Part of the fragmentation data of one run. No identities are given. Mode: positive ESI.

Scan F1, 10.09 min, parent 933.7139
845.626 Th, 100
933.707 Th, 34
846.624 Th, 32
335.217 Th, 22
764.598 Th, 19
916.722 Th, 18
653.480 Th, 17
915.710 Th, 14
793.591 Th, 14
317.207 Th, 12

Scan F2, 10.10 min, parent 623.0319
540.007 Th, 100
623.033 Th, 86
620.707 Th, 76
477.986 Th, 27
558.018 Th, 26
351.957 Th, 21
475.997 Th, 20
289.939 Th, 19
300.327 Th, 19
393.968 Th, 12

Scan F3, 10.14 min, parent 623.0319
540.004 Th, 100
623.032 Th, 100
620.704 Th, 79
477.990 Th, 47
393.967 Th, 31
558.015 Th, 26
455.992 Th, 26
475.993 Th, 25
300.324 Th, 22
413.977 Th, 18

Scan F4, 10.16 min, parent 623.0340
540.008 Th, 100
623.028 Th, 83
620.707 Th, 47
558.018 Th, 30
475.995 Th, 29
477.992 Th, 28
415.973 Th, 24
393.966 Th, 18
300.328 Th, 17
413.977 Th, 17

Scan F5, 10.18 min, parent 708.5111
551.328 Th, 100
607.390 Th, 90
495.265 Th, 86
663.453 Th, 55
552.331 Th, 39
608.394 Th, 36
664.456 Th, 25
496.269 Th, 25
439.203 Th, 16
553.333 Th, 8

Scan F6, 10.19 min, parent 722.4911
685.435 Th, 100
495.265 Th, 38
551.327 Th, 38
607.390 Th, 29
552.332 Th, 13
496.269 Th, 12
663.455 Th, 12
608.392 Th, 11
439.202 Th, 7
664.460 Th, 6

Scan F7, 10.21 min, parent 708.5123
495.266 Th, 100
551.330 Th, 98
607.390 Th, 76
552.332 Th, 43
663.453 Th, 40
608.395 Th, 30
496.265 Th, 27
439.203 Th, 17
664.461 Th, 16
609.397 Th, 7

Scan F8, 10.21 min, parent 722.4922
685.436 Th, 100
551.330 Th, 57
495.265 Th, 57
607.391 Th, 34
552.335 Th, 19
496.267 Th, 18
608.394 Th, 17
663.452 Th, 16
439.202 Th, 13
664.458 Th, 7

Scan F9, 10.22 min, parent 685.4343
685.434 Th, 100

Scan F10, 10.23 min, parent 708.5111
551.327 Th, 100
495.265 Th, 93
607.389 Th, 78
663.453 Th, 40
608.393 Th, 38
552.333 Th, 35
496.269 Th, 32
664.453 Th, 23
439.200 Th, 19
609.399 Th, 11

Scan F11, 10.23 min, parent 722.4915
685.435 Th, 100
551.328 Th, 59
495.266 Th, 48
607.391 Th, 41
552.331 Th, 18
496.268 Th, 17
663.455 Th, 16
608.393 Th, 13
439.202 Th, 11
664.459 Th, 8

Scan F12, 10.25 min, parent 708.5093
551.326 Th, 100
495.263 Th, 86
607.389 Th, 85
663.450 Th, 51
552.330 Th, 36
608.391 Th, 32
496.266 Th, 25
664.454 Th, 23
439.202 Th, 17
609.392 Th, 8

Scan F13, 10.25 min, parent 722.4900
685.433 Th, 100
551.326 Th, 32
495.263 Th, 32
607.389 Th, 24
663.454 Th, 11
552.328 Th, 11
496.267 Th, 10
608.391 Th, 9
439.201 Th, 6
664.455 Th, 5

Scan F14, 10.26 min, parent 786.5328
124.088 Th, 100
551.326 Th, 17
495.264 Th, 13
125.086 Th, 13
607.388 Th, 12
123.092 Th, 9
663.447 Th, 7
664.459 Th, 5

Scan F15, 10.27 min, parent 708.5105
495.265 Th, 100
551.327 Th, 99
607.390 Th, 79
663.453 Th, 43
552.331 Th, 36
608.392 Th, 31
496.268 Th, 29
664.458 Th, 22
439.202 Th, 19
553.332 Th, 7

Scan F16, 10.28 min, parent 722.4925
685.435 Th, 100
495.266 Th, 38
551.327 Th, 36
607.391 Th, 25
663.452 Th, 12
552.333 Th, 11
496.271 Th, 10
608.396 Th, 8
439.206 Th, 8
664.458 Th, 6

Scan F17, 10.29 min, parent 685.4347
685.435 Th, 100

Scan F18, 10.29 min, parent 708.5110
551.326 Th, 100
495.266 Th, 97
607.390 Th, 78
663.453 Th, 41
552.330 Th, 37
608.393 Th, 30
496.268 Th, 30
439.202 Th, 20
664.456 Th, 17
553.338 Th, 6

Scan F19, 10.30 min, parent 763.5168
101.073 Th, 100
102.129 Th, 13
164.010 Th, 10
102.077 Th, 10
763.525 Th, 7
600.514 Th, 7
98.074 Th, 7
621.486 Th, 5
99.093 Th, 5

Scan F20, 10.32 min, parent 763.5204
101.074 Th, 100
102.128 Th, 33
102.075 Th, 19
599.498 Th, 14
164.011 Th, 9
621.475 Th, 9
301.208 Th, 7
97.069 Th, 6
120.968 Th, 6
664.446 Th, 6

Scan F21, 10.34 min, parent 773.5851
773.589 Th, 100
219.175 Th, 70
220.178 Th, 13
509.334 Th, 4
607.384 Th, 4
163.110 Th, 4
511.351 Th, 4

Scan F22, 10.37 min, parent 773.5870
219.174 Th, 100
773.590 Th, 68
220.180 Th, 15
511.396 Th, 7
184.073 Th, 7
664.469 Th, 7
422.129 Th, 6
111.055 Th, 6
654.544 Th, 6
149.137 Th, 6

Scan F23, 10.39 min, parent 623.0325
540.007 Th, 100
623.031 Th, 95
620.705 Th, 69
477.989 Th, 51
558.013 Th, 41
393.965 Th, 24
541.008 Th, 21
415.975 Th, 20
475.989 Th, 18
455.985 Th, 17

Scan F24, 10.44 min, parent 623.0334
540.006 Th, 100
623.032 Th, 98
620.703 Th, 59
393.973 Th, 28
477.991 Th, 27
455.984 Th, 26
415.973 Th, 26
413.973 Th, 22
558.019 Th, 21
287.944 Th, 17

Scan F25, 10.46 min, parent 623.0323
540.008 Th, 100
623.033 Th, 96
620.707 Th, 67
477.989 Th, 32
393.969 Th, 29
558.018 Th, 25
413.974 Th, 23
475.996 Th, 21
415.970 Th, 21
455.988 Th, 19

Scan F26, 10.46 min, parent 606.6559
606.649 Th, 100
323.333 Th, 11
267.271 Th, 8
340.389 Th, 7
284.291 Th, 6
324.328 Th, 6
352.392 Th, 6
604.679 Th, 5
284.333 Th, 5
590.668 Th, 4

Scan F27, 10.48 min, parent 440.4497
282.313 Th, 100
323.330 Th, 50
283.319 Th, 30
352.391 Th, 25
440.445 Th, 23
354.376 Th, 16
324.337 Th, 15
340.351 Th, 14
353.399 Th, 13
352.354 Th, 11

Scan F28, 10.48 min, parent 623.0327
620.703 Th, 100
623.035 Th, 98
540.008 Th, 90
477.990 Th, 63
393.967 Th, 45
558.022 Th, 42
300.326 Th, 34
331.956 Th, 28
455.985 Th, 26
541.004 Th, 21

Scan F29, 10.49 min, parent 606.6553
606.655 Th, 100
284.294 Th, 10
352.394 Th, 9
323.331 Th, 7
590.651 Th, 7
340.397 Th, 6
338.382 Th, 5
352.360 Th, 5
95.084 Th, 4
267.258 Th, 4

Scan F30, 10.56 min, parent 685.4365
685.440 Th, 100
615.494 Th, 69
616.497 Th, 31
617.510 Th, 8
505.340 Th, 7
337.281 Th, 5
235.129 Th, 4
360.259 Th, 4
263.268 Th, 4
124.043 Th, 4

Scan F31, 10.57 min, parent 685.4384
615.498 Th, 100
685.434 Th, 67
616.502 Th, 28
617.501 Th, 6
335.260 Th, 5
359.252 Th, 5
209.085 Th, 5
303.219 Th, 4
173.097 Th, 4
683.332 Th, 4

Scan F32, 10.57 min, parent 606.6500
606.651 Th, 100
267.272 Th, 10
323.199 Th, 6
284.329 Th, 6
604.646 Th, 5
590.660 Th, 5
324.338 Th, 4
604.581 Th, 4
284.292 Th, 4
109.101 Th, 4

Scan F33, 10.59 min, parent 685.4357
685.434 Th, 100
615.499 Th, 48
616.506 Th, 19
198.127 Th, 9
683.534 Th, 8
227.090 Th, 6
337.272 Th, 6
353.414 Th, 6
153.127 Th, 6
193.085 Th, 6

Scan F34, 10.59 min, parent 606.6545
606.653 Th, 100
284.295 Th, 8
323.334 Th, 6
324.330 Th, 6
268.270 Th, 5
564.424 Th, 5
194.076 Th, 5
267.257 Th, 4
296.333 Th, 4
590.656 Th, 4

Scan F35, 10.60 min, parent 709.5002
641.513 Th, 100
642.520 Th, 65
551.329 Th, 28
495.266 Th, 23
607.396 Th, 19
643.507 Th, 15
496.287 Th, 14
664.459 Th, 11
608.404 Th, 11
191.177 Th, 10

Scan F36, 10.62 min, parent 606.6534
606.652 Th, 100
284.325 Th, 8
267.264 Th, 8
296.328 Th, 7
298.300 Th, 6
284.290 Th, 6
300.286 Th, 6
352.359 Th, 5
217.042 Th, 4
437.351 Th, 4

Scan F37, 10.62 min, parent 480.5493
480.545 Th, 100
282.313 Th, 16
338.379 Th, 9
464.447 Th, 4
352.401 Th, 4
477.419 Th, 4
307.229 Th, 4
461.423 Th, 4
384.117 Th, 3
143.003 Th, 3

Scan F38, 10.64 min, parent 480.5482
480.548 Th, 100
282.316 Th, 16
256.297 Th, 6
300.319 Th, 4
402.227 Th, 4
394.428 Th, 4
352.395 Th, 3
328.360 Th, 3
412.452 Th, 3
253.188 Th, 3

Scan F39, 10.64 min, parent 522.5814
370.366 Th, 100
520.574 Th, 96
298.314 Th, 89
296.337 Th, 65
270.318 Th, 60
312.363 Th, 58
268.295 Th, 57
352.360 Th, 57
149.156 Th, 54
284.325 Th, 52

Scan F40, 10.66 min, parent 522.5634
522.558 Th, 100
352.358 Th, 16
328.357 Th, 13
520.396 Th, 9
270.315 Th, 9
267.269 Th, 8
153.057 Th, 7
111.082 Th, 7
298.315 Th, 7
338.371 Th, 7

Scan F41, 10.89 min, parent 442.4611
356.387 Th, 100
340.394 Th, 86
338.380 Th, 81
300.326 Th, 41
424.448 Th, 27
328.359 Th, 24
339.378 Th, 23
282.322 Th, 23
301.330 Th, 21
283.321 Th, 19

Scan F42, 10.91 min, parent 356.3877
354.407 Th, 100
310.345 Th, 38
300.328 Th, 29
268.305 Th, 15
311.346 Th, 10
282.315 Th, 8
286.310 Th, 7

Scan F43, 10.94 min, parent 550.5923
550.599 Th, 100
296.330 Th, 50
356.392 Th, 25
267.267 Th, 19
300.326 Th, 18
357.389 Th, 14
298.300 Th, 11
534.597 Th, 11
534.627 Th, 10
535.616 Th, 9

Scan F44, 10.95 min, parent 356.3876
300.325 Th, 100
354.407 Th, 21
301.328 Th, 21
282.315 Th, 15
310.347 Th, 4

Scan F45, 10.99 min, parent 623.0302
540.008 Th, 100
623.030 Th, 76
620.709 Th, 51
477.987 Th, 39
558.013 Th, 29
413.980 Th, 27
475.991 Th, 26
455.982 Th, 18
351.956 Th, 18
393.968 Th, 17

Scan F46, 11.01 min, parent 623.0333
540.006 Th, 100
623.032 Th, 78
620.711 Th, 66
475.992 Th, 38
558.012 Th, 36
477.990 Th, 29
415.976 Th, 24
300.328 Th, 24
331.950 Th, 23
393.969 Th, 23

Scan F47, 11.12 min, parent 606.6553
606.656 Th, 100
267.268 Th, 15
323.321 Th, 10
539.291 Th, 10
264.258 Th, 10
282.318 Th, 7
582.435 Th, 7
218.200 Th, 7
565.435 Th, 6
197.076 Th, 6

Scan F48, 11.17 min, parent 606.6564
606.653 Th, 100
352.396 Th, 12
604.635 Th, 11
323.325 Th, 9
284.328 Th, 8
284.296 Th, 8
267.273 Th, 8
204.059 Th, 7
297.295 Th, 7
370.370 Th, 6

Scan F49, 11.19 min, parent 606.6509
606.652 Th, 100
590.669 Th, 7
564.419 Th, 7
284.291 Th, 6
355.063 Th, 5
563.427 Th, 5
604.673 Th, 5
323.329 Th, 4
296.331 Th, 4
521.572 Th, 4

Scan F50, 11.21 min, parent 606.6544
606.658 Th, 100
267.274 Th, 13
296.331 Th, 9
604.652 Th, 7
139.139 Th, 6
356.390 Th, 6
111.120 Th, 6
212.126 Th, 5
323.337 Th, 5
507.175 Th, 5

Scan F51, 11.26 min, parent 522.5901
522.595 Th, 100
323.332 Th, 14
370.366 Th, 8
270.318 Th, 8
520.540 Th, 8
95.087 Th, 7
355.139 Th, 7
237.146 Th, 6
338.386 Th, 6
371.376 Th, 6

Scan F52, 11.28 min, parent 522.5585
522.557 Th, 100
239.236 Th, 25
267.270 Th, 23
328.354 Th, 16
282.314 Th, 16
451.034 Th, 16
183.177 Th, 15
519.276 Th, 15
429.447 Th, 15
520.618 Th, 15

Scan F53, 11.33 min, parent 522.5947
522.594 Th, 100
270.318 Th, 19
520.572 Th, 12
328.365 Th, 9
356.389 Th, 8
239.245 Th, 6
268.302 Th, 6
338.161 Th, 5
369.372 Th, 5
519.473 Th, 5

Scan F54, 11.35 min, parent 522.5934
522.592 Th, 100
520.595 Th, 12
356.383 Th, 9
277.153 Th, 8
341.401 Th, 7
95.103 Th, 7
328.356 Th, 7
284.327 Th, 6
179.106 Th, 6
392.381 Th, 6

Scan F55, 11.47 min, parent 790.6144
722.628 Th, 100
723.633 Th, 52
420.262 Th, 25
724.642 Th, 20
421.276 Th, 4

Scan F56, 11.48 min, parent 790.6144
722.627 Th, 100
723.633 Th, 39
420.266 Th, 25
724.638 Th, 9
421.270 Th, 6
176.030 Th, 4

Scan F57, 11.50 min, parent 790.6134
722.625 Th, 100
723.630 Th, 52
420.270 Th, 26
724.637 Th, 11
421.266 Th, 4

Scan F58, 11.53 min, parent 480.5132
480.511 Th, 100
256.264 Th, 9
228.232 Th, 9
356.383 Th, 7
284.290 Th, 5
282.319 Th, 4
357.397 Th, 4
228.267 Th, 4
200.199 Th, 3
256.305 Th, 3

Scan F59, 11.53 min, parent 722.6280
722.622 Th, 100
685.437 Th, 11
551.341 Th, 9
109.105 Th, 7
621.487 Th, 7
495.253 Th, 7
686.432 Th, 6
357.395 Th, 6
95.083 Th, 5
607.402 Th, 5

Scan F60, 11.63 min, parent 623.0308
623.025 Th, 100
620.702 Th, 94
540.008 Th, 80
477.988 Th, 57
300.327 Th, 53
393.974 Th, 44
558.008 Th, 41
331.955 Th, 35
455.988 Th, 28
413.981 Th, 21

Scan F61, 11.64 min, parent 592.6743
592.672 Th, 100
356.385 Th, 3
590.656 Th, 2
272.295 Th, 2
340.397 Th, 2
284.336 Th, 1
338.369 Th, 1
300.288 Th, 1
191.171 Th, 1
298.304 Th, 1

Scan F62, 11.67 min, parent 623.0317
623.033 Th, 100
540.009 Th, 96
620.698 Th, 79
558.022 Th, 28
393.971 Th, 26
300.323 Th, 26
455.989 Th, 24
477.989 Th, 22
289.945 Th, 19
475.989 Th, 19

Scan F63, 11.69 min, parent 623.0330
623.031 Th, 100
540.008 Th, 68
620.703 Th, 59
477.988 Th, 38
558.020 Th, 31
300.322 Th, 26
413.973 Th, 21
475.996 Th, 20
353.966 Th, 14
331.957 Th, 13

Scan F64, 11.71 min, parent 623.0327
623.036 Th, 100
540.005 Th, 79
620.710 Th, 73
393.971 Th, 31
475.990 Th, 20
455.983 Th, 19
331.959 Th, 18
558.017 Th, 17
415.976 Th, 17
477.989 Th, 17

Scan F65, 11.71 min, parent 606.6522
606.655 Th, 100
323.331 Th, 9
267.272 Th, 7
296.336 Th, 6
197.078 Th, 4
191.091 Th, 4
298.347 Th, 4
604.443 Th, 4
590.670 Th, 4
352.377 Th, 4

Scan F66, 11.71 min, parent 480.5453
480.550 Th, 100
356.383 Th, 19
338.382 Th, 11
310.349 Th, 9
328.353 Th, 8
338.284 Th, 6
253.249 Th, 6
279.145 Th, 5
478.294 Th, 5
256.297 Th, 5

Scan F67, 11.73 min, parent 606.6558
606.653 Th, 100
323.332 Th, 7
267.269 Th, 6
282.310 Th, 5
324.330 Th, 5
133.107 Th, 4
355.292 Th, 4
340.391 Th, 4
567.456 Th, 3
319.228 Th, 3

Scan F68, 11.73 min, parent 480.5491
480.546 Th, 100
356.385 Th, 50
357.389 Th, 10
284.324 Th, 10
257.307 Th, 8
173.136 Th, 7
478.515 Th, 7
256.296 Th, 7
276.079 Th, 6
323.323 Th, 6

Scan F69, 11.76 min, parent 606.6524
606.654 Th, 100
323.338 Th, 9
95.087 Th, 9
267.266 Th, 8
352.386 Th, 8
282.312 Th, 6
137.137 Th, 6
590.648 Th, 5
520.572 Th, 5
233.007 Th, 5

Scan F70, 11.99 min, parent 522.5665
338.381 Th, 100
356.388 Th, 93
520.578 Th, 89
302.077 Th, 82
239.239 Th, 62
284.317 Th, 62
214.266 Th, 60
409.063 Th, 60
461.295 Th, 58
295.159 Th, 56

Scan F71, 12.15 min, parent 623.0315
623.031 Th, 100
540.006 Th, 97
620.708 Th, 51
477.993 Th, 34
558.019 Th, 30
475.991 Th, 22
393.970 Th, 18
455.989 Th, 16
415.973 Th, 15
413.977 Th, 14

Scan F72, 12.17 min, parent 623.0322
623.034 Th, 100
540.006 Th, 96
477.988 Th, 39
620.707 Th, 28
558.020 Th, 28
455.988 Th, 23
475.995 Th, 21
393.970 Th, 21
415.973 Th, 17
413.974 Th, 14

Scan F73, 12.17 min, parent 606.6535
606.653 Th, 100
267.267 Th, 7
296.332 Th, 6
604.631 Th, 4
95.089 Th, 4
352.396 Th, 4
590.650 Th, 4
323.327 Th, 4
268.271 Th, 3
284.337 Th, 2

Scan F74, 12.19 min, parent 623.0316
540.007 Th, 100
623.032 Th, 89
477.988 Th, 46
558.016 Th, 37
620.701 Th, 32
393.970 Th, 25
475.994 Th, 25
455.988 Th, 18
413.973 Th, 17
331.951 Th, 13

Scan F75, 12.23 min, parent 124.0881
124.088 Th, 100
107.066 Th, 8
107.046 Th, 5
122.097 Th, 3

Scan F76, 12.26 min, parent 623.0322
623.032 Th, 100
540.006 Th, 94
558.018 Th, 42
393.969 Th, 29
477.989 Th, 28
475.995 Th, 26
455.987 Th, 23
413.978 Th, 18
415.965 Th, 16
331.951 Th, 13

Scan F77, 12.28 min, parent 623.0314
623.031 Th, 100
540.007 Th, 76
558.015 Th, 40
477.988 Th, 37
393.967 Th, 29
475.991 Th, 24
455.987 Th, 22
413.976 Th, 13
331.953 Th, 12
541.004 Th, 12

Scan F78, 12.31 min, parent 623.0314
623.031 Th, 100
540.005 Th, 94
477.987 Th, 35
558.018 Th, 29
455.987 Th, 19
393.971 Th, 19
475.992 Th, 17
413.975 Th, 14
541.011 Th, 13
415.971 Th, 12

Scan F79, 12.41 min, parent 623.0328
540.005 Th, 100
623.031 Th, 91
477.988 Th, 38
558.016 Th, 35
393.970 Th, 28
475.994 Th, 27
455.985 Th, 22
413.975 Th, 15
415.971 Th, 14
541.007 Th, 13

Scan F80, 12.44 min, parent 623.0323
540.006 Th, 100
623.032 Th, 86
477.988 Th, 37
558.018 Th, 33
393.970 Th, 22
475.993 Th, 22
455.986 Th, 17
413.975 Th, 14
331.952 Th, 13
541.008 Th, 12

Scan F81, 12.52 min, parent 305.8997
226.897 Th, 100
254.888 Th, 23
208.882 Th, 15
224.899 Th, 14
221.915 Th, 14
253.903 Th, 13
220.883 Th, 12
227.888 Th, 11
200.874 Th, 11
190.875 Th, 10

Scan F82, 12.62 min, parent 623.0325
540.007 Th, 100
623.033 Th, 91
477.990 Th, 40
558.019 Th, 37
393.970 Th, 25
475.994 Th, 24
455.987 Th, 21
413.977 Th, 16
415.973 Th, 13
541.008 Th, 13

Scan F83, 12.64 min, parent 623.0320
540.006 Th, 100
623.033 Th, 98
477.989 Th, 38
558.017 Th, 37
475.993 Th, 23
393.970 Th, 22
455.987 Th, 19
413.976 Th, 15
415.972 Th, 15
331.953 Th, 14

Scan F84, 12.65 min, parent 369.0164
136.997 Th, 100
290.987 Th, 95
313.946 Th, 57
331.951 Th, 45
124.081 Th, 44
288.017 Th, 41
352.947 Th, 41
276.010 Th, 40
123.995 Th, 39
321.002 Th, 39

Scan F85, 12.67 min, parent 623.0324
540.007 Th, 100
623.032 Th, 86
477.990 Th, 38
558.017 Th, 34
393.970 Th, 24
475.993 Th, 22
455.987 Th, 20
413.977 Th, 16
415.972 Th, 15
331.954 Th, 12

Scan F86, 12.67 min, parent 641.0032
602.024 Th, 100
641.006 Th, 27
603.028 Th, 18
622.030 Th, 15
230.890 Th, 15
250.938 Th, 12
637.970 Th, 11
557.092 Th, 11
516.409 Th, 9
324.837 Th, 9

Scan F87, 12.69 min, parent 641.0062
602.022 Th, 100
622.034 Th, 23
603.034 Th, 10
393.970 Th, 9
637.972 Th, 8
488.652 Th, 7
583.013 Th, 7
478.962 Th, 6
441.393 Th, 6
533.733 Th, 6

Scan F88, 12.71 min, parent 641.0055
602.022 Th, 100
603.028 Th, 17
582.024 Th, 17
641.008 Th, 15
622.031 Th, 12
232.938 Th, 10
518.030 Th, 7
406.267 Th, 6
601.949 Th, 6
536.758 Th, 5

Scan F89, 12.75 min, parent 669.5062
622.032 Th, 100
623.030 Th, 27
602.028 Th, 22
540.000 Th, 12
641.006 Th, 11
649.479 Th, 6
641.514 Th, 5
604.760 Th, 5
520.002 Th, 5
603.030 Th, 5

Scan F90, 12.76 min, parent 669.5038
622.030 Th, 100
602.027 Th, 28
641.011 Th, 12
623.040 Th, 9
540.008 Th, 8
648.999 Th, 7
621.962 Th, 6
457.962 Th, 5
582.035 Th, 5
622.973 Th, 5

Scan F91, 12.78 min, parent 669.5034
622.033 Th, 100
602.019 Th, 43
540.002 Th, 21
603.031 Th, 14
641.011 Th, 13
582.024 Th, 13
623.034 Th, 12
641.509 Th, 7
373.962 Th, 5
569.889 Th, 5

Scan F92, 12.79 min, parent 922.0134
922.012 Th, 100
622.024 Th, 24
623.024 Th, 10
250.942 Th, 9
573.006 Th, 7
564.855 Th, 7
756.183 Th, 6
493.309 Th, 6
543.186 Th, 6
761.174 Th, 6

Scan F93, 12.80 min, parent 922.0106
922.010 Th, 100
622.026 Th, 25
299.157 Th, 10
432.754 Th, 8
301.138 Th, 8
427.406 Th, 8
789.996 Th, 7
285.128 Th, 7
577.516 Th, 7
224.942 Th, 7

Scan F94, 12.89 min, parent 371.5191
247.929 Th, 100
118.981 Th, 78
310.983 Th, 72
292.945 Th, 65
290.990 Th, 64
337.192 Th, 55
355.945 Th, 54
317.991 Th, 53
145.112 Th, 52
308.994 Th, 52

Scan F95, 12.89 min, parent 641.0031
602.024 Th, 100
603.020 Th, 14
641.004 Th, 11
582.028 Th, 6
540.006 Th, 5
622.023 Th, 5

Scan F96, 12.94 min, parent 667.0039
622.028 Th, 100
602.017 Th, 23
623.027 Th, 13
540.003 Th, 8
640.990 Th, 6
624.032 Th, 5

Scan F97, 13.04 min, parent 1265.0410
644.011 Th, 100
622.023 Th, 19
645.014 Th, 13
621.971 Th, 8
520.979 Th, 7
926.718 Th, 5
1067.824 Th, 5
158.965 Th, 5
522.886 Th, 4
735.896 Th, 4

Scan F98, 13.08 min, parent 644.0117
602.022 Th, 100
644.011 Th, 90
603.023 Th, 14
518.004 Th, 13
455.987 Th, 12
290.990 Th, 11
582.023 Th, 10
540.022 Th, 9
562.017 Th, 9
519.021 Th, 7

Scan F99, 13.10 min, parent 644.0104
602.022 Th, 100
644.013 Th, 94
582.012 Th, 18
603.023 Th, 18
639.969 Th, 14
562.002 Th, 13
539.015 Th, 12
455.982 Th, 12
518.001 Th, 11
617.977 Th, 11

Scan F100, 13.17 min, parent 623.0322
540.007 Th, 100
623.033 Th, 94
477.990 Th, 39
558.016 Th, 33
393.970 Th, 25
475.993 Th, 24
455.987 Th, 19
415.973 Th, 14
413.977 Th, 13
331.953 Th, 12

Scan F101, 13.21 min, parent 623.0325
540.005 Th, 100
623.032 Th, 90
477.989 Th, 40
558.016 Th, 36
393.971 Th, 25
475.994 Th, 24
455.987 Th, 21
413.978 Th, 15
415.972 Th, 14
331.955 Th, 12

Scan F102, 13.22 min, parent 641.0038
602.028 Th, 100
641.005 Th, 16
603.033 Th, 14
582.014 Th, 11
540.005 Th, 8
622.025 Th, 6
455.979 Th, 5
175.018 Th, 5
136.055 Th, 5
583.029 Th, 4

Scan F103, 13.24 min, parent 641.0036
602.019 Th, 100
641.010 Th, 11
603.027 Th, 6
290.980 Th, 5
601.958 Th, 4
538.007 Th, 4

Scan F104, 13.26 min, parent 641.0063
602.027 Th, 100
640.998 Th, 17
603.024 Th, 10
518.011 Th, 7
582.026 Th, 7
637.978 Th, 5
332.950 Th, 5
540.010 Th, 4

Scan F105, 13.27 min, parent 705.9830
644.007 Th, 100
705.980 Th, 73
602.024 Th, 38
685.968 Th, 19
645.016 Th, 17
583.027 Th, 12
622.055 Th, 10
582.014 Th, 9
603.032 Th, 7
455.983 Th, 7

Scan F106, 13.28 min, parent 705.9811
644.011 Th, 100
705.979 Th, 51
602.027 Th, 50
645.005 Th, 15
540.006 Th, 9
622.030 Th, 8
685.973 Th, 7
603.022 Th, 6
687.611 Th, 6
634.963 Th, 6

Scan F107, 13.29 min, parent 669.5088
622.031 Th, 100
602.022 Th, 27
623.039 Th, 20
540.018 Th, 8
621.951 Th, 5
603.046 Th, 5
432.055 Th, 5
624.036 Th, 5
641.000 Th, 4
614.723 Th, 4

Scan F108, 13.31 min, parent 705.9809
644.016 Th, 100
705.987 Th, 52
602.028 Th, 31
645.006 Th, 30
582.017 Th, 13
603.021 Th, 7
687.974 Th, 7
685.985 Th, 7
677.981 Th, 6
357.951 Th, 6

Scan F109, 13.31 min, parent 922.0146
922.013 Th, 100
789.993 Th, 10
605.992 Th, 5
644.014 Th, 5
555.479 Th, 5
622.046 Th, 5
205.069 Th, 4
342.401 Th, 4

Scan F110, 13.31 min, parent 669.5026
622.029 Th, 100
602.018 Th, 28
623.039 Th, 27
624.046 Th, 5
381.133 Th, 4
640.993 Th, 4

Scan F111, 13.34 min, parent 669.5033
622.033 Th, 100
602.022 Th, 38
623.036 Th, 25
582.030 Th, 16
540.013 Th, 13
624.010 Th, 9
638.977 Th, 9
558.024 Th, 9
435.995 Th, 7
353.179 Th, 7

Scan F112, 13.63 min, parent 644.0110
644.007 Th, 100
602.018 Th, 64
603.023 Th, 21
582.013 Th, 19
393.969 Th, 12
582.057 Th, 7
289.918 Th, 7
413.984 Th, 7
639.966 Th, 7
272.971 Th, 6

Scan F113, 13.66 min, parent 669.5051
622.030 Th, 100
602.021 Th, 24
623.035 Th, 16
624.031 Th, 13
540.006 Th, 8
621.953 Th, 8
291.940 Th, 7
222.066 Th, 7
622.908 Th, 7
125.990 Th, 6

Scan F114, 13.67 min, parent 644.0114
644.012 Th, 100
602.020 Th, 83
603.022 Th, 18
637.973 Th, 11
562.014 Th, 11
582.011 Th, 10
393.975 Th, 10
639.991 Th, 9
519.992 Th, 8
425.221 Th, 7

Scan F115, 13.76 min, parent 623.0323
540.006 Th, 100
623.032 Th, 100
477.990 Th, 41
558.017 Th, 35
475.992 Th, 23
455.987 Th, 22
393.970 Th, 21
413.976 Th, 15
415.972 Th, 15
331.953 Th, 13

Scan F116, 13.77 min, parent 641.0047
602.020 Th, 100
603.016 Th, 15
641.008 Th, 11
540.016 Th, 11
582.017 Th, 7
518.003 Th, 6
457.973 Th, 5
604.039 Th, 4

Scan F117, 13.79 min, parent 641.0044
602.020 Th, 100
603.024 Th, 18
582.015 Th, 11
518.012 Th, 10
539.999 Th, 8
637.969 Th, 7
520.001 Th, 6
622.014 Th, 5
333.016 Th, 5
191.963 Th, 5

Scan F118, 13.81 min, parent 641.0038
602.023 Th, 100
603.024 Th, 18
641.006 Th, 13
540.007 Th, 10
518.012 Th, 9
582.004 Th, 6
538.004 Th, 5
373.977 Th, 4
541.011 Th, 4

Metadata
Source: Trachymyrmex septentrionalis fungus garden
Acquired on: maXis
Sample: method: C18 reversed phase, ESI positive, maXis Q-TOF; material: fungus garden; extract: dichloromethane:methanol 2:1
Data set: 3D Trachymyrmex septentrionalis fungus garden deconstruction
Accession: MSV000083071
